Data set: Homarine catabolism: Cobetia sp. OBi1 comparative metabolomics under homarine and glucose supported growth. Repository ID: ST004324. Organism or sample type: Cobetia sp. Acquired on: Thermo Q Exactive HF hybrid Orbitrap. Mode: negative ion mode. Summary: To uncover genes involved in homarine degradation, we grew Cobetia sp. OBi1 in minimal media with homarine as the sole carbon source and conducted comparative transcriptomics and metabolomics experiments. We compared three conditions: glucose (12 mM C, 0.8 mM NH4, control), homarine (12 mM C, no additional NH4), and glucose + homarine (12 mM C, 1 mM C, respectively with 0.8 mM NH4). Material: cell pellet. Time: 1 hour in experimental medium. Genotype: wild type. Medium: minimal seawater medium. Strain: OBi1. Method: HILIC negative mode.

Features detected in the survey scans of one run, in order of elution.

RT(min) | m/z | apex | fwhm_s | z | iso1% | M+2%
5.56 | 61.998 | 1.1e5 | 63 | - | - | -
5.56 | 202.073 | 4.5e4 | 12 | - | - | -
5.57 | 219.113 | 3.6e4 | 16 | - | - | -
5.59 | 91.039 | 2.2e5 | 22 | - | - | -
5.59 | 140.985 | 1.1e5 | 92 | - | - | -
5.60 | 76.987 | 2.1e5 | 5 | - | - | -
5.60 | 131.035 | 1.5e5 | 10 | - | - | -
5.60 | 76.003 | 8.0e4 | 13 | - | - | -
5.60 | 138.044 | 7.2e4 | 27 | - | - | -
5.60 | 121.040 | 7.0e4 | 12 | - | - | -
5.60 | 123.067 | 6.1e4 | 11 | - | - | -
5.60 | 135.055 | 6.0e4 | 24 | - | - | -
5.60 | 270.125 | 5.5e4 | 25 | - | - | -
5.60 | 191.093 | 3.6e4 | 7 | - | - | -
5.60 | 158.046 | 3.5e4 | 13 | - | - | -
5.60 | 165.077 | 3.2e4 | 13 | - | - | -
5.60 | 93.000 | 3.1e4 | 32 | - | - | -
5.62 | 247.109 | 1.7e5 | 22 | - | - | -
5.62 | 322.156 | 1.3e5 | 22 | 1 | 27 | -
5.62 | 122.035 | 1.1e5 | 5 | - | - | -
5.62 | 335.089 | 7.4e4 | 17 | - | - | -
5.62 | 232.924 | 6.5e4 | 33 | - | - | -
5.62 | 215.082 | 5.4e4 | 25 | - | - | -
5.62 | 203.118 | 3.2e4 | 20 | - | - | -
5.62 | 164.046 | 3.0e4 | 7 | - | - | -
5.63 | 185.108 | 1.9e5 | 24 | - | - | -
5.63 | 201.103 | 1.2e5 | 21 | - | - | -
5.65 | 170.084 | 2.2e5 | 21 | - | - | -
5.65 | 123.901 | 1.7e5 | 14 | - | - | -
5.65 | 325.086 | 6.9e4 | 23 | - | - | -
5.65 | 116.024 | 6.6e4 | 12 | - | - | -
5.65 | 125.899 | 6.5e4 | 23 | - | - | -
5.66 | 137.036 | 6.7e4 | 15 | - | - | -
5.66 | 232.117 | 3.6e4 | 17 | - | - | -
5.66 | 119.034 | 3.3e4 | 12 | - | - | -
5.68 | 154.050 | 1.2e5 | 29 | - | - | -
5.68 | 440.186 | 8.0e4 | 29 | - | - | -
5.68 | 84.019 | 5.2e4 | 14 | - | - | -
5.68 | 213.186 | 3.2e4 | 8 | - | - | -
5.68 | 88.987 | 3.2e4 | 18 | - | - | -
5.69 | 180.030 | 1.5e5 | 26 | - | - | -
5.69 | 232.028 | 3.6e4 | 26 | - | - | -
5.69 | 186.111 | 3.0e4 | 11 | - | - | -
5.71 | 269.091 | 1.0e5 | 30 | - | - | -
5.71 | 178.070 | 4.0e4 | 29 | - | - | -
5.72 | 227.081 | 4.4e4 | 17 | - | - | -
5.74 | 188.038 | 8.2e4 | 16 | - | - | -
5.75 | 107.043 | 3.0e5 | 13 | 1 | 16 | -
5.75 | 118.040 | 1.5e5 | 13 | - | - | -
5.75 | 147.067 | 1.5e5 | 8 | - | - | -
5.75 | 157.051 | 1.4e5 | 8 | - | - | -
5.75 | 94.029 | 1.0e5 | 44 | - | - | -
5.75 | 130.930 | 4.6e4 | 63 | - | - | -
5.75 | 120.030 | 4.3e4 | 5 | - | - | -
5.75 | 68.024 | 4.0e4 | 12 | - | - | -
5.75 | 103.014 | 3.5e4 | 18 | - | - | -
5.75 | 170.027 | 3.4e4 | 11 | - | - | -
5.77 | 121.051 | 1.8e5 | 21 | - | - | -
5.77 | 116.024 | 8.1e4 | 10 | - | - | -
5.77 | 336.120 | 7.6e4 | 14 | - | - | -
5.77 | 137.035 | 5.9e4 | 13 | - | - | -
5.77 | 187.062 | 5.7e4 | 45 | - | - | -
5.77 | 199.044 | 4.8e4 | 26 | - | - | -
5.77 | 146.035 | 4.0e4 | 27 | - | - | -
5.77 | 160.080 | 3.3e4 | 44 | - | - | -
5.77 | 158.072 | 3.1e4 | 11 | - | - | -
5.78 | 125.899 | 7.0e4 | 33 | - | - | -
5.78 | 212.130 | 6.0e4 | 11 | - | - | -
5.80 | 380.110 | 6.6e4 | 24 | - | - | -
5.81 | 130.040 | 2.7e5 | 7 | - | - | -
5.81 | 171.067 | 1.8e5 | 13 | - | - | -
5.81 | 148.051 | 1.6e5 | 14 | - | - | -
5.81 | 61.017 | 1.4e5 | 5 | - | - | -
5.81 | 159.067 | 1.3e5 | 25 | - | - | -
5.81 | 90.009 | 1.2e5 | 18 | - | - | -
5.81 | 185.082 | 5.9e4 | 12 | - | - | -
5.81 | 210.078 | 5.4e4 | 11 | - | - | -
5.81 | 202.073 | 5.4e4 | 11 | - | - | -
5.81 | 156.056 | 4.8e4 | 10 | - | - | -
5.81 | 216.089 | 4.7e4 | 9 | - | - | -
5.81 | 107.037 | 4.4e4 | 25 | - | - | -
5.81 | 133.040 | 4.4e4 | 14 | - | - | -
5.81 | 183.067 | 4.2e4 | 26 | - | - | -
5.81 | 92.032 | 4.2e4 | 7 | - | - | -
5.81 | 174.067 | 3.8e4 | 10 | - | - | -
5.81 | 196.062 | 3.7e4 | 21 | - | - | -
5.81 | 204.088 | 3.4e4 | 10 | - | - | -
5.81 | 95.060 | 3.2e4 | 9 | - | - | -
5.83 | 135.944 | 2.3e5 | 73 | - | - | -
5.84 | 69.008 | 6.2e4 | 7 | - | - | -
5.84 | 257.239 | 3.2e4 | 11 | - | - | -
5.84 | 213.186 | 3.1e4 | 8 | - | - | -
5.86 | 131.035 | 1.8e5 | 10 | - | - | -
5.86 | 110.035 | 1.8e5 | 14 | - | - | -
5.86 | 61.001 | 1.5e5 | 6 | - | - | -
5.86 | 122.035 | 1.5e5 | 6 | - | - | -
5.86 | 134.035 | 1.3e5 | 13 | - | - | -
5.86 | 138.066 | 1.2e5 | 6 | - | - | -
5.86 | 152.034 | 8.1e4 | 32 | - | - | -
5.86 | 61.027 | 6.4e4 | 18 | - | - | -
5.86 | 152.046 | 5.4e4 | 8 | - | - | -
5.86 | 127.050 | 3.9e4 | 6 | - | - | -
5.86 | 200.094 | 3.8e4 | 11 | - | - | -
5.86 | 191.093 | 3.2e4 | 8 | - | - | -
5.86 | 157.086 | 3.1e4 | 23 | - | - | -
5.87 | 293.176 | 1.2e5 | 106 | - | - | -
5.87 | 212.018 | 5.9e4 | 38 | - | - | -
5.87 | 140.034 | 4.9e4 | 22 | - | - | -
5.87 | 98.955 | 4.2e4 | 8 | - | - | -
5.87 | 143.070 | 4.2e4 | 24 | - | - | -
5.87 | 285.271 | 3.2e4 | 9 | - | - | -
5.89 | 110.024 | 1.6e5 | 29 | - | - | -
5.89 | 200.056 | 5.4e4 | 29 | - | - | -
5.90 | 123.901 | 1.6e5 | 11 | - | - | -
5.90 | 173.083 | 7.6e4 | 22 | - | - | -
5.90 | 454.150 | 3.8e4 | 21 | - | - | -
5.90 | 495.150 | 3.7e4 | 9 | - | - | -
5.90 | 93.020 | 3.2e4 | 16 | - | - | -
5.90 | 133.059 | 3.2e4 | 9 | - | - | -
5.92 | 163.062 | 1.6e5 | 10 | - | - | -
5.92 | 227.077 | 5.3e4 | 15 | - | - | -
5.92 | 244.059 | 3.5e4 | 26 | - | - | -
5.93 | 402.092 | 5.2e4 | 17 | - | - | -
5.93 | 112.016 | 3.8e4 | 28 | - | - | -
5.95 | 289.068 | 9.4e4 | 21 | - | - | -
5.95 | 481.194 | 4.7e4 | 18 | - | - | -
5.96 | 109.941 | 4.5e4 | 90 | - | - | -
5.98 | 403.147 | 7.0e4 | 19 | - | - | -
5.98 | 125.046 | 4.0e4 | 20 | - | - | -
5.99 | 145.051 | 2.5e5 | 7 | - | - | -
5.99 | 487.132 | 1.0e5 | 19 | - | - | -
5.99 | 122.035 | 9.1e4 | 5 | - | - | -
5.99 | 61.036 | 5.1e4 | 26 | - | - | -
5.99 | 164.082 | 3.8e4 | 14 | - | - | -
5.99 | 171.102 | 3.1e4 | 75 | - | - | -
6.01 | 172.007 | 3.2e4 | 33 | - | - | -
6.02 | 61.115 | 1.4e5 | 20 | - | - | -
6.02 | 123.901 | 1.4e5 | 7 | - | - | -
6.04 | 61.027 | 5.0e4 | 27 | - | - | -
6.05 | 126.904 | 1.2e5 | 4 | - | - | -
6.08 | 265.044 | 6.7e4 | 24 | - | - | -
6.12 | 279.039 | 1.8e5 | 17 | 1 | 12 | 31
6.13 | 326.187 | 3.2e4 | 32 | - | - | -
6.15 | 150.066 | 1.0e5 | 5 | - | - | -
6.15 | 239.140 | 8.6e4 | 148 | - | - | -
6.15 | 177.077 | 6.9e4 | 5 | - | - | -
6.15 | 185.082 | 3.3e4 | 6 | - | - | -
6.16 | 120.056 | 2.3e5 | 7 | - | - | -
6.16 | 145.051 | 2.3e5 | 5 | - | - | -
6.16 | 105.045 | 2.1e5 | 6 | - | - | -
6.16 | 130.040 | 1.9e5 | 4 | - | - | -
6.16 | 133.051 | 1.7e5 | 4 | - | - | -
6.16 | 163.062 | 1.5e5 | 7 | - | - | -
6.16 | 171.067 | 1.4e5 | 5 | - | - | -
6.16 | 121.051 | 1.4e5 | 8 | - | - | -
6.16 | 131.035 | 1.4e5 | 4 | - | - | -
6.16 | 118.040 | 1.4e5 | 7 | - | - | -
6.16 | 148.051 | 1.3e5 | 8 | - | - | -
6.16 | 186.078 | 1.1e5 | 8 | - | - | -
6.16 | 122.035 | 1.1e5 | 5 | - | - | -
6.16 | 157.051 | 1.0e5 | 7 | - | - | -
6.16 | 147.067 | 9.7e4 | 7 | - | - | -
6.16 | 90.009 | 9.4e4 | 8 | - | - | -
6.16 | 144.056 | 7.6e4 | 7 | - | - | -
6.16 | 93.008 | 7.2e4 | 16 | - | - | -
6.16 | 116.024 | 6.2e4 | 5 | - | - | -
6.16 | 189.077 | 6.0e4 | 8 | - | - | -
6.16 | 135.067 | 5.8e4 | 8 | - | - | -
6.16 | 119.060 | 5.1e4 | 11 | - | - | -
6.16 | 162.078 | 5.1e4 | 7 | - | - | -
6.16 | 198.078 | 4.7e4 | 8 | - | - | -
6.16 | 161.082 | 4.0e4 | 9 | - | - | -
6.16 | 200.094 | 3.6e4 | 8 | - | - | -
6.16 | 173.046 | 3.4e4 | 7 | - | - | -
6.16 | 190.073 | 3.3e4 | 9 | - | - | -
6.19 | 381.007 | 7.2e4 | 19 | - | - | -
6.19 | 257.239 | 3.8e4 | 20 | - | - | -
6.19 | 157.086 | 3.2e4 | 20 | - | - | -
6.21 | 66.009 | 9.2e4 | 11 | - | - | -
6.21 | 149.046 | 6.3e4 | 8 | - | - | -
6.22 | 94.962 | 4.1e4 | 13 | - | - | -
6.22 | 61.004 | 3.3e4 | 7 | - | - | -
6.27 | 127.050 | 3.4e4 | 10 | - | - | -
6.29 | 88.987 | 4.4e4 | 10 | - | - | -
6.32 | 123.901 | 1.5e5 | 17 | - | - | -
6.34 | 170.082 | 3.2e4 | 76 | - | - | -
6.35 | 210.059 | 2.8e5 | 21 | - | - | -
6.35 | 93.020 | 1.4e5 | 7 | - | - | -
6.35 | 131.035 | 1.4e5 | 6 | - | - | -
6.35 | 61.017 | 1.2e5 | 10 | - | - | -
6.35 | 157.007 | 8.8e4 | 5 | - | - | -
6.35 | 212.017 | 8.5e4 | 31 | - | - | -
6.35 | 162.066 | 7.0e4 | 5 | - | - | -
6.35 | 89.013 | 5.4e4 | 5 | - | - | -
6.35 | 116.024 | 4.9e4 | 8 | - | - | -
6.35 | 183.067 | 3.7e4 | 4 | - | - | -
6.35 | 119.024 | 3.3e4 | 5 | - | - | -
6.35 | 203.869 | 3.3e4 | 34 | - | - | -
6.35 | 135.055 | 3.2e4 | 15 | - | - | -
6.37 | 61.027 | 6.3e4 | 30 | - | - | -
